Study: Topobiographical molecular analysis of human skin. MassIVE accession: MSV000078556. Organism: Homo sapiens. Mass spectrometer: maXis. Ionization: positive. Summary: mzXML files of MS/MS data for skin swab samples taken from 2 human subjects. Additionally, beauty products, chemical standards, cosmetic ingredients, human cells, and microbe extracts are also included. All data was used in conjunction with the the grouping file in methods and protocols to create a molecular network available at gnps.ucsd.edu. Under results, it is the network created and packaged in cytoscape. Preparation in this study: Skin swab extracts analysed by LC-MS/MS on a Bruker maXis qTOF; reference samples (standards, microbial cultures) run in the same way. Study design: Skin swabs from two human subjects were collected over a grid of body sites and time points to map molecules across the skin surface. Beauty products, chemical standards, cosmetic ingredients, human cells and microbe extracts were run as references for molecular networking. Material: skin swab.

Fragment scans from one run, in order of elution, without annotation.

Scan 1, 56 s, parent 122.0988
{"peaks": {"93.029": 530, "103.054": 1644, "105.069": 10000, "106.070": 1088, "120.077": 769}}

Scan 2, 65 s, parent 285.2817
{"peaks": {"97.100": 1067, "104.045": 909, "104.073": 948, "117.087": 830, "131.109": 1621, "135.116": 3596, "139.113": 1028, "143.100": 751, "153.122": 948, "159.135": 751, "163.138": 751, "177.165": 909, "179.176": 948, "181.158": 988, "181.197": 870, "186.022": 830, "187.170": 830, "195.175": 870, "203.180": 751, "206.194": 751, "215.012": 1067, "215.201": 909, "229.212": 909, "247.231": 948, "248.250": 751, "274.042": 948, "283.251": 870, "285.279": 10000}}

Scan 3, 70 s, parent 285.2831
{"peaks": {"95.083": 3493, "97.070": 2408, "103.075": 10000, "109.102": 2408, "111.114": 2529, "125.130": 2408, "131.110": 2890, "140.994": 2289, "153.125": 2529, "163.151": 2408, "167.142": 3735, "173.155": 5543, "174.093": 2289, "187.168": 5902, "194.819": 2771, "201.177": 4095, "203.058": 3011, "215.202": 6987, "224.093": 2771, "225.220": 2408, "228.021": 2408, "229.218": 2529, "233.202": 2408, "243.236": 2408, "247.242": 3011, "260.929": 2408, "261.247": 3132, "283.181": 2529}}

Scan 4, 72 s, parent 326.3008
{"peaks": {"97.099": 443, "98.099": 443, "103.075": 992, "109.099": 844, "111.119": 506, "113.132": 464, "117.089": 717, "123.114": 633, "125.096": 464, "129.089": 443, "129.123": 443, "141.114": 422, "143.108": 485, "163.153": 506, "164.979": 422, "177.144": 485, "183.024": 506, "195.164": 485, "211.045": 506, "230.218": 527, "249.257": 781, "265.266": 422, "267.267": 1625, "285.278": 10000, "286.280": 1984, "287.277": 422, "303.288": 1561, "326.303": 506}}

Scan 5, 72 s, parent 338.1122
{"peaks": {"103.056": 5136, "139.037": 6759, "157.083": 10000, "157.117": 6216, "188.066": 5949, "201.108": 5407, "239.969": 5136, "258.245": 5678, "283.141": 6216, "336.052": 5678}}

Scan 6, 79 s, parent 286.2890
{"peaks": {"95.083": 3695, "102.061": 4783, "103.073": 10000, "106.071": 4348, "121.101": 5435, "123.119": 5650, "135.119": 5435, "149.130": 4130, "151.081": 4130, "153.133": 5000, "159.135": 4783, "188.164": 4130, "201.184": 7390, "204.107": 4348, "209.189": 4348, "223.204": 5000, "229.898": 4130, "233.220": 4565, "247.994": 4565, "266.249": 4783, "267.255": 6085, "271.058": 6085, "283.261": 5435, "284.045": 5650}}

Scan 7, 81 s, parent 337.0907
{"peaks": {"103.056": 3922, "120.076": 4511, "152.097": 4511, "159.007": 3726, "161.110": 4315, "166.083": 3137, "175.908": 3726, "177.095": 7452, "183.094": 3726, "186.060": 4119, "188.066": 2941, "193.186": 4119, "205.096": 10000, "220.073": 4511, "239.968": 2941, "247.227": 3726, "248.081": 5100, "257.032": 4315, "274.131": 5297, "279.174": 4511, "290.119": 3922, "298.090": 4119, "315.031": 4511, "318.037": 3922, "335.132": 4119, "335.167": 4315, "335.204": 5489, "335.229": 8822}}

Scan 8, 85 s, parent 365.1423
{"peaks": {"117.059": 4750, "120.082": 10000, "144.080": 5000, "146.060": 5504, "170.064": 4251, "188.068": 7253, "189.071": 6753, "190.122": 5254, "205.098": 8252, "230.085": 6753, "243.098": 9006, "281.267": 5754, "285.283": 5754, "331.128": 5254, "363.352": 4750}}

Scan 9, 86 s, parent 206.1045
{"peaks": {"91.052": 640, "115.054": 1099, "116.061": 565, "117.058": 406, "118.065": 747, "119.066": 534, "130.066": 822, "132.078": 470, "142.065": 448, "143.073": 737, "146.058": 4150, "188.069": 10000, "189.072": 1643}}

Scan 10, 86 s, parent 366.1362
{"peaks": {"105.031": 3126, "120.081": 2375, "143.109": 2625, "146.064": 2625, "159.095": 2625, "166.084": 2876, "174.051": 2375, "183.097": 4251, "188.068": 5874, "205.093": 7127, "206.066": 2625, "207.105": 2251, "253.114": 2500, "260.194": 3001, "287.959": 2625, "363.268": 2500, "366.137": 10000}}

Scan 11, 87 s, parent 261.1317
{"peaks": {"118.059": 1011, "124.112": 787, "125.091": 749, "132.101": 524, "133.102": 749, "162.002": 712, "171.084": 861, "189.118": 787, "192.010": 749, "198.113": 1423, "225.071": 712, "243.028": 787, "244.111": 637, "246.053": 749, "259.074": 749, "259.110": 787, "259.246": 712, "261.132": 10000}}

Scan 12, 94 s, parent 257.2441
{"peaks": {"103.056": 338, "103.076": 356, "105.033": 338, "109.102": 356, "111.113": 392, "129.094": 392, "131.019": 338, "131.071": 480, "149.132": 356, "151.093": 374, "154.040": 480, "159.135": 374, "187.173": 267, "192.063": 463, "200.195": 356, "201.926": 338, "221.074": 427, "225.050": 392, "239.125": 427, "239.147": 1886, "239.206": 463, "239.255": 338, "244.127": 374, "248.081": 356, "255.123": 302, "255.236": 249, "255.269": 356, "257.246": 10000}}

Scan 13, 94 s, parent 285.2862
{"peaks": {"95.082": 10000, "96.088": 3878, "111.117": 4694, "117.092": 7961, "121.103": 3878, "123.113": 4286, "125.131": 4082, "131.105": 4490, "135.120": 8572, "139.111": 8164, "149.130": 4286, "153.126": 4082, "159.127": 4286, "163.143": 6329, "167.156": 3878, "177.157": 7145, "181.159": 4898, "191.163": 3878, "192.189": 4490, "205.094": 4286, "219.197": 4490, "226.098": 4286, "230.216": 4490, "238.238": 3878, "247.243": 6125, "249.257": 4082, "268.266": 7349, "283.145": 4694}}

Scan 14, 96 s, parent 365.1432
{"peaks": {"125.093": 7934, "128.050": 10000, "133.102": 7242, "147.105": 6897, "181.031": 6553, "191.028": 6553, "199.058": 6897, "207.061": 6553, "224.046": 8967, "243.088": 5520, "303.088": 6553, "306.928": 6553}}

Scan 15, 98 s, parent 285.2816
{"peaks": {"95.079": 4389, "101.058": 3687, "102.045": 3687, "103.073": 9476, "104.080": 4738, "109.099": 4738, "111.113": 4036, "115.078": 4036, "117.091": 5441, "121.063": 4036, "131.112": 3861, "135.118": 8425, "136.075": 3687, "153.126": 3861, "154.129": 5790, "157.060": 3687, "159.134": 5441, "173.153": 10000, "181.161": 6845, "196.012": 4036, "202.184": 4212, "211.109": 4212, "215.201": 5441, "225.160": 3687, "229.217": 6318, "233.211": 3687, "247.236": 5968, "283.159": 4212}}

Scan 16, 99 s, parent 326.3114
{"peaks": {"95.083": 821, "103.074": 821, "109.102": 858, "131.106": 821, "137.135": 858, "151.142": 821, "153.131": 895, "159.137": 1082, "163.143": 858, "166.084": 1194, "167.126": 821, "187.169": 933, "192.079": 970, "196.177": 970, "201.188": 895, "209.198": 933, "230.115": 821, "249.252": 821, "266.255": 895, "267.268": 2426, "268.276": 1268, "281.094": 858, "284.122": 1231, "285.277": 10000, "286.283": 3247, "303.287": 1418, "304.289": 933, "312.927": 1008}}

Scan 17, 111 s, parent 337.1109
{"peaks": {"145.048": 9542, "149.057": 10000, "166.084": 9092, "193.062": 8635, "197.013": 10000, "221.968": 9092, "277.122": 9092, "303.112": 9092}}

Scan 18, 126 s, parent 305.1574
{"peaks": {"94.040": 412, "122.034": 524, "123.036": 374, "129.958": 393, "130.069": 374, "132.102": 393, "137.059": 4626, "138.063": 749, "138.985": 450, "151.051": 431, "155.088": 450, "160.994": 412, "177.059": 356, "183.115": 487, "204.059": 374, "215.113": 468, "225.094": 356, "226.113": 412, "234.031": 543, "239.009": 412, "250.053": 393, "261.032": 393, "269.160": 431, "277.100": 374, "279.074": 412, "285.279": 580, "289.272": 393, "305.157": 10000}}

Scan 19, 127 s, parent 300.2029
{"peaks": {"94.043": 478, "104.051": 407, "117.090": 460, "126.087": 496, "133.086": 5239, "134.089": 1080, "137.058": 3149, "151.038": 443, "151.096": 478, "153.073": 460, "163.039": 425, "163.066": 443, "167.068": 425, "177.110": 2177, "178.113": 531, "195.022": 425, "195.119": 1027, "221.135": 584, "225.096": 443, "239.145": 903, "257.247": 1823, "258.245": 637, "275.256": 620, "282.085": 443, "283.174": 10000, "284.178": 2018, "285.283": 584, "298.143": 549}}

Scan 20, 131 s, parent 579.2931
{"peaks": {"110.069": 845, "112.041": 919, "112.086": 919, "130.053": 845, "163.037": 809, "169.010": 956, "191.055": 919, "222.994": 956, "233.065": 809, "237.028": 845, "247.115": 845, "251.095": 956, "263.063": 809, "263.121": 883, "287.092": 956, "294.115": 845, "297.126": 845, "323.171": 809, "338.089": 992, "378.143": 845, "407.482": 809, "448.739": 845, "458.214": 883, "472.258": 809, "489.241": 809, "575.966": 956, "576.973": 919, "579.286": 10000}}

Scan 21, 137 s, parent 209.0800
{"peaks": {"95.085": 856, "105.068": 1050, "109.065": 856, "112.046": 778, "123.047": 739, "124.081": 778, "128.063": 817, "135.043": 739, "135.078": 817, "149.060": 1206, "152.075": 934, "153.092": 739, "154.944": 817, "161.095": 817, "163.041": 856, "163.078": 739, "165.160": 778, "168.104": 778, "173.092": 856, "175.070": 817, "178.063": 1985, "179.016": 701, "181.086": 1206, "183.000": 1050, "184.101": 934, "193.081": 1168, "194.058": 4631, "209.076": 10000}}

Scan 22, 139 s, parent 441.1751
{"peaks": {"95.021": 986, "95.059": 739, "107.046": 704, "110.072": 775, "120.076": 1197, "137.025": 704, "159.090": 775, "175.015": 739, "185.117": 775, "227.079": 704, "229.106": 704, "241.135": 739, "255.117": 704, "256.134": 739, "257.095": 2394, "258.146": 669, "266.093": 739, "269.130": 739, "337.077": 704, "345.429": 775, "350.134": 739, "382.221": 775, "421.217": 845, "430.687": 704, "437.655": 951, "439.100": 951, "439.163": 704, "441.170": 10000}}

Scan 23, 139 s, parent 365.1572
{"peaks": {"107.085": 7105, "130.064": 5262, "142.061": 5790, "151.035": 5262, "153.052": 5790, "165.050": 5524, "167.067": 9733, "169.064": 6052, "179.033": 5262, "185.006": 5000, "193.020": 5524, "193.058": 5790, "197.102": 6052, "210.032": 5524, "213.089": 5262, "217.124": 5000, "230.109": 5524, "243.158": 6843, "260.127": 6052, "263.992": 5790, "279.067": 5000, "335.138": 5000, "345.117": 3948, "355.654": 7895, "363.162": 10000, "363.207": 5000, "363.264": 5524}}

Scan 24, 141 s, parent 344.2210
{"peaks": {"89.060": 818, "107.066": 854, "110.101": 747, "123.042": 783, "130.978": 961, "133.083": 8682, "134.087": 747, "143.072": 783, "143.089": 747, "151.096": 783, "163.074": 2491, "164.033": 818, "164.079": 1174, "165.089": 1743, "177.043": 961, "177.111": 6084, "183.118": 783, "185.082": 818, "197.118": 818, "221.116": 783, "226.113": 1068, "226.996": 783, "239.150": 1566, "240.142": 747, "253.006": 783, "268.020": 890, "327.200": 10000, "328.198": 2739}}

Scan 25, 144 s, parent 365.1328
{"peaks": {"115.069": 912, "116.070": 1351, "120.081": 811, "123.084": 743, "130.083": 912, "151.079": 777, "162.070": 743, "163.074": 709, "173.126": 946, "178.114": 642, "196.123": 642, "207.112": 709, "209.088": 777, "209.117": 777, "210.116": 676, "220.985": 709, "233.111": 845, "264.109": 811, "265.017": 642, "285.095": 709, "295.173": 676, "322.081": 642, "334.662": 777, "347.090": 709, "347.175": 743, "354.732": 743, "363.191": 1081, "365.134": 10000}}

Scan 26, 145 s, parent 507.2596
{"peaks": {"120.083": 886, "129.105": 815, "209.079": 1277, "223.106": 2128, "227.008": 886, "229.093": 1383, "241.142": 1312, "251.125": 2198, "252.122": 886, "267.150": 993, "268.121": 851, "269.135": 1064, "279.122": 1525, "299.159": 886, "307.111": 993, "322.114": 851, "323.100": 1135, "323.151": 1951, "337.107": 851, "382.128": 886, "389.709": 958, "450.256": 993, "477.275": 958, "478.283": 958, "492.170": 851, "501.262": 1772, "505.527": 993, "507.254": 10000}}

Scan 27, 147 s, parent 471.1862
{"peaks": {"109.065": 590, "117.033": 453, "134.070": 544, "165.050": 431, "181.039": 884, "183.070": 522, "185.057": 544, "205.091": 453, "209.081": 793, "225.068": 453, "243.085": 431, "258.028": 499, "266.099": 453, "279.137": 476, "283.106": 590, "283.152": 1202, "293.096": 453, "300.170": 431, "355.227": 681, "357.125": 453, "377.181": 522, "380.695": 522, "381.118": 544, "393.233": 431, "411.199": 476, "421.205": 499, "465.928": 567, "471.181": 10000}}

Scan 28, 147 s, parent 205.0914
{"peaks": {"95.083": 569, "97.066": 470, "100.988": 594, "104.027": 470, "105.033": 470, "112.035": 470, "121.070": 569, "126.039": 594, "129.091": 668, "133.072": 520, "141.094": 470, "143.996": 371, "145.011": 421, "149.057": 1064, "152.062": 643, "156.100": 544, "161.067": 495, "163.030": 718, "163.115": 495, "169.086": 495, "171.102": 594, "187.096": 2377, "187.963": 767, "189.040": 941, "189.099": 619, "189.128": 817, "203.072": 396, "205.090": 10000}}

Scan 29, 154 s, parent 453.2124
{"peaks": {"123.113": 597, "127.037": 717, "138.065": 567, "142.065": 597, "147.090": 597, "152.040": 597, "155.105": 657, "156.988": 627, "160.076": 627, "160.984": 687, "179.102": 597, "183.097": 567, "198.105": 657, "206.072": 687, "210.061": 597, "224.096": 687, "254.127": 627, "270.142": 687, "275.126": 657, "357.084": 597, "401.158": 597, "403.231": 687, "405.654": 776, "416.197": 597, "416.266": 597, "424.234": 597, "426.522": 657, "453.207": 10000}}

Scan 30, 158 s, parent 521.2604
{"peaks": {"126.087": 631, "135.114": 694, "137.058": 726, "181.053": 978, "195.101": 631, "199.184": 726, "225.038": 726, "231.106": 662, "243.062": 631, "259.102": 820, "270.146": 820, "279.174": 694, "289.164": 726, "293.045": 757, "301.988": 631, "307.147": 1167, "331.233": 789, "365.127": 726, "370.094": 631, "385.161": 726, "416.189": 694, "416.229": 631, "477.170": 820, "495.076": 662, "512.866": 662, "518.536": 1294, "519.238": 694, "521.255": 10000}}

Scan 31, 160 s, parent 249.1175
{"peaks": {"111.008": 3332, "115.056": 3500, "117.076": 3500, "128.072": 3332, "139.006": 3500, "140.044": 4000, "144.053": 3666, "145.016": 4332, "145.062": 4166, "145.103": 3832, "146.093": 3666, "147.056": 3500, "157.046": 4000, "158.056": 3666, "163.026": 5332, "187.079": 3666, "189.042": 4000, "202.104": 4000, "204.082": 5166, "205.086": 3500, "213.155": 4498, "215.126": 4000, "217.142": 8996, "221.115": 3832, "233.068": 10000, "234.162": 3500, "235.157": 3500, "242.087": 4166}}

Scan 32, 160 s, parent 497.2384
{"peaks": {"119.085": 632, "151.042": 602, "196.059": 602, "206.112": 693, "240.151": 632, "251.090": 632, "253.141": 602, "267.115": 663, "267.151": 2410, "269.137": 723, "270.139": 663, "273.190": 663, "278.115": 663, "303.088": 632, "347.064": 602, "382.267": 663, "409.149": 602, "412.171": 632, "433.245": 783, "438.221": 723, "445.115": 602, "451.256": 1295, "464.846": 753, "471.247": 663, "479.396": 602, "483.103": 632, "495.250": 1295, "497.234": 10000}}

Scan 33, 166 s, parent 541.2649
{"peaks": {"111.040": 906, "120.081": 2401, "125.057": 906, "161.064": 1181, "165.094": 984, "168.014": 1102, "181.020": 945, "181.046": 4922, "182.050": 1221, "199.060": 984, "215.137": 906, "219.098": 1299, "220.106": 984, "242.053": 984, "243.987": 1024, "281.130": 1417, "323.145": 1221, "325.089": 1142, "337.092": 866, "348.098": 945, "367.128": 1260, "423.137": 1024, "432.158": 906, "470.229": 984, "502.139": 945, "538.639": 1221, "539.687": 906, "541.260": 10000}}

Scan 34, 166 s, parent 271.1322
{"peaks": {"131.971": 1066, "147.076": 901, "152.049": 861, "158.962": 1558, "161.058": 861, "165.068": 820, "174.988": 901, "183.080": 1066, "189.045": 942, "197.007": 901, "200.085": 1107, "211.204": 861, "213.109": 820, "221.142": 861, "227.055": 820, "229.219": 942, "233.066": 1558, "251.130": 861, "252.204": 901, "253.141": 1229, "254.049": 942, "254.083": 901, "255.155": 1147, "259.076": 942, "263.140": 1025, "264.134": 1025, "269.171": 1066, "271.128": 10000}}

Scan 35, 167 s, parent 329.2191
{"peaks": {"99.114": 620, "135.045": 732, "149.059": 2930, "149.093": 620, "152.070": 760, "155.106": 676, "158.089": 817, "160.079": 676, "163.061": 620, "166.048": 620, "175.116": 760, "179.067": 620, "208.175": 620, "209.154": 760, "214.065": 648, "225.151": 732, "254.078": 648, "266.184": 732, "267.213": 648, "269.078": 732, "281.087": 789, "285.269": 901, "286.282": 1859, "305.286": 930, "311.206": 958, "312.196": 676, "327.215": 620, "329.217": 10000}}

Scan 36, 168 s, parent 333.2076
{"peaks": {"105.032": 742, "106.042": 487, "107.048": 10000, "107.069": 508, "108.051": 1801, "113.062": 445, "116.061": 445, "122.036": 530, "123.042": 742, "137.060": 1313, "148.958": 508, "149.059": 1504, "149.093": 2119, "150.062": 784, "153.067": 466, "164.084": 593, "165.048": 466, "167.068": 720, "167.108": 551, "171.133": 466, "197.063": 1102, "198.041": 466, "207.048": 508, "237.092": 593, "255.103": 530, "274.105": 487, "297.171": 466, "331.112": 1229}}

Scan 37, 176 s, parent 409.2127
{"peaks": {"95.050": 509, "113.028": 1884, "129.021": 712, "131.037": 1577, "147.036": 789, "175.066": 560, "193.073": 814, "207.101": 534, "213.028": 560, "219.090": 585, "228.003": 712, "237.095": 534, "238.116": 560, "247.084": 10000, "247.118": 509, "248.085": 687, "249.097": 1018, "250.111": 611, "252.188": 662, "265.095": 3105, "271.081": 764, "281.077": 534, "327.150": 636, "328.172": 712, "363.201": 1323, "373.898": 585, "389.153": 687, "407.175": 560}}

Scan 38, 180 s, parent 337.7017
{"peaks": {"110.061": 890, "115.075": 932, "123.040": 1017, "133.086": 1398, "134.088": 890, "144.077": 890, "152.057": 932, "155.098": 1102, "166.084": 975, "183.075": 1102, "188.103": 2457, "210.115": 2330, "225.047": 932, "228.093": 932, "232.134": 1949, "250.115": 975, "254.150": 1017, "275.136": 975, "277.146": 1229, "293.097": 1102, "298.179": 932, "318.196": 4365, "319.226": 1060, "326.712": 1823, "327.199": 975, "329.187": 10000, "329.683": 4026, "330.187": 1398}}

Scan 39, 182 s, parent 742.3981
{"peaks": {"107.070": 1244, "159.077": 1770, "163.138": 1053, "167.074": 1053, "173.058": 1292, "199.041": 1053, "201.119": 1148, "202.067": 1388, "217.087": 1436, "233.065": 1388, "239.154": 1244, "247.099": 1101, "255.133": 1101, "257.032": 1148, "265.104": 2918, "266.108": 1914, "299.045": 1148, "301.135": 1292, "401.164": 1579, "455.224": 1148, "464.041": 1579, "522.273": 1292, "537.610": 1196, "587.671": 1101, "639.815": 1148, "643.174": 1148, "719.072": 1244, "742.391": 10000}}

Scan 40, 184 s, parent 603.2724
{"peaks": {"191.031": 403, "205.122": 516, "209.047": 2141, "210.053": 466, "211.096": 579, "227.058": 4812, "228.062": 466, "245.068": 5190, "246.074": 479, "247.083": 542, "263.078": 1826, "415.162": 10000, "416.167": 1826, "417.165": 1171, "433.178": 504}}

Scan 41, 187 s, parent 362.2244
{"peaks": {"102.071": 597, "105.035": 2202, "111.073": 1111, "124.079": 1893, "131.068": 576, "133.085": 9731, "134.089": 967, "146.095": 1482, "155.097": 3643, "156.100": 905, "163.074": 2202, "167.070": 659, "177.110": 6914, "178.111": 988, "199.124": 7964, "221.138": 8130, "222.141": 803, "239.146": 1338, "243.151": 3127, "245.124": 720, "265.164": 2820, "283.171": 638, "287.176": 1626, "309.189": 905, "340.211": 1501, "347.157": 1070, "348.116": 576, "362.221": 10000}}

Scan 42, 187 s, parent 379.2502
{"peaks": {"102.069": 867, "107.052": 638, "133.085": 2067, "177.112": 4312, "188.101": 1683, "196.092": 791, "197.118": 688, "210.116": 1812, "221.140": 2041, "232.128": 2092, "233.069": 969, "243.147": 1582, "254.174": 688, "265.163": 1353, "287.173": 867, "295.688": 1658, "318.193": 663, "340.719": 663, "362.218": 8062, "362.720": 2908, "363.225": 995, "365.201": 995, "370.734": 8369, "371.234": 3928, "371.731": 919, "372.235": 1071, "373.211": 10000, "373.712": 4414}}

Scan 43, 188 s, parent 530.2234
{"peaks": {"120.079": 764, "123.077": 868, "129.105": 764, "162.123": 798, "164.981": 764, "166.032": 798, "183.086": 938, "188.102": 1042, "214.109": 729, "217.159": 729, "237.104": 729, "269.052": 798, "290.687": 798, "302.130": 1077, "314.110": 764, "321.181": 938, "365.138": 1077, "367.143": 729, "382.209": 798, "382.672": 729, "412.205": 764, "414.050": 764, "439.412": 868, "459.274": 764, "475.230": 903, "486.754": 833, "489.183": 903, "530.219": 10000}}

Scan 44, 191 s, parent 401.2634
{"peaks": {"133.085": 878, "177.112": 980, "185.111": 814, "210.115": 776, "232.125": 789, "239.095": 611, "240.116": 471, "243.149": 547, "254.139": 891, "309.190": 471, "331.110": 432, "373.210": 471, "381.692": 534, "384.234": 5151, "384.734": 1654, "385.236": 751, "392.748": 5825, "393.250": 2036, "393.747": 865, "394.244": 458, "394.286": 420, "395.227": 10000, "395.724": 1718, "396.227": 509, "401.261": 1908}}

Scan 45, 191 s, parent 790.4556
{"peaks": {"105.066": 676, "107.047": 4968, "110.070": 676, "121.107": 941, "125.106": 706, "133.062": 2852, "149.061": 1176, "155.086": 706, "165.088": 1176, "191.108": 1176, "203.112": 765, "221.124": 676, "271.147": 676, "292.065": 765, "297.147": 4029, "298.152": 1853, "299.155": 882, "314.075": 676, "315.158": 4968, "316.162": 1265, "455.214": 823, "499.188": 911, "507.244": 882, "544.306": 735, "606.349": 1411, "689.098": 706, "786.496": 794, "790.448": 10000}}

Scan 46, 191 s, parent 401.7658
{"peaks": {"102.065": 1022, "133.087": 3030, "149.132": 985, "159.000": 1058, "166.086": 1277, "167.100": 949, "177.109": 1533, "188.103": 1387, "189.104": 876, "199.124": 1132, "210.112": 1423, "217.110": 949, "221.137": 2737, "229.088": 876, "232.132": 2737, "243.152": 3030, "254.141": 949, "276.154": 1715, "296.191": 1022, "373.721": 949, "384.235": 6567, "384.736": 1825, "392.748": 8174, "393.250": 6094, "393.750": 1862, "395.226": 10000, "395.731": 3284, "396.225": 1606}}

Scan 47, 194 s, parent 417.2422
{"peaks": {"133.085": 1229, "144.082": 404, "149.059": 746, "167.070": 1539, "173.057": 576, "177.114": 700, "181.047": 653, "188.101": 451, "199.124": 1089, "207.095": 467, "221.138": 1260, "233.078": 10000, "234.080": 2162, "235.095": 560, "239.149": 404, "243.149": 560, "265.162": 809, "276.170": 467, "309.187": 544, "406.241": 1525, "406.748": 1431, "407.254": 762, "414.759": 1447, "415.262": 778, "417.237": 2426}}

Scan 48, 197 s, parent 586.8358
{"peaks": {"133.085": 1639, "135.073": 1025, "156.097": 984, "169.100": 1066, "217.101": 1394, "305.159": 1229, "320.079": 1107, "325.197": 1025, "393.206": 1598, "411.889": 984, "437.250": 1066, "458.167": 984, "477.230": 984, "478.778": 2172, "481.251": 1025, "502.273": 1025, "523.610": 1025, "534.784": 1025, "567.324": 1803, "575.842": 1885, "576.342": 2827, "578.323": 5449, "578.823": 2991, "580.337": 1516, "584.361": 2705, "584.861": 3074, "584.923": 1107, "586.833": 10000}}

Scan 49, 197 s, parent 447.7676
{"peaks": {"132.108": 959, "133.083": 2109, "144.079": 1178, "166.086": 1096, "217.129": 904, "221.143": 876, "239.089": 1343, "265.163": 1151, "298.169": 712, "318.200": 712, "388.117": 712, "395.231": 850, "415.251": 876, "428.261": 1561, "428.318": 795, "428.755": 1123, "436.774": 5562, "437.276": 4138, "437.776": 1918, "438.292": 876, "439.251": 7290, "439.661": 712, "439.756": 3398, "440.254": 986, "440.761": 1398, "445.292": 767, "445.793": 2356, "447.764": 10000}}

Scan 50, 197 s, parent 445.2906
{"peaks": {"133.086": 1406, "156.137": 898, "177.114": 898, "188.105": 898, "199.066": 898, "204.144": 977, "221.134": 1094, "232.120": 1953, "233.078": 2383, "243.151": 1719, "254.138": 1406, "275.106": 977, "276.153": 1016, "301.098": 1055, "301.122": 977, "336.661": 938, "414.754": 938, "417.230": 938, "425.250": 1055, "428.267": 2539, "429.260": 1523, "436.773": 10000, "437.272": 4492, "439.253": 8594, "439.755": 2227, "440.263": 2461, "443.202": 1133, "445.289": 1484}}

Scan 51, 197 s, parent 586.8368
{"peaks": {"130.053": 836, "133.083": 2036, "137.091": 945, "155.068": 836, "163.069": 873, "197.077": 836, "200.100": 1055, "225.089": 836, "261.125": 1455, "289.137": 1164, "308.100": 909, "337.200": 1273, "349.182": 2291, "461.274": 1091, "534.540": 982, "556.100": 1091, "568.333": 909, "575.843": 1891, "576.339": 1345, "576.842": 1237, "577.339": 873, "578.324": 2473, "578.818": 1746, "584.362": 3855, "584.857": 2036, "585.263": 982, "585.320": 1637, "586.836": 10000}}
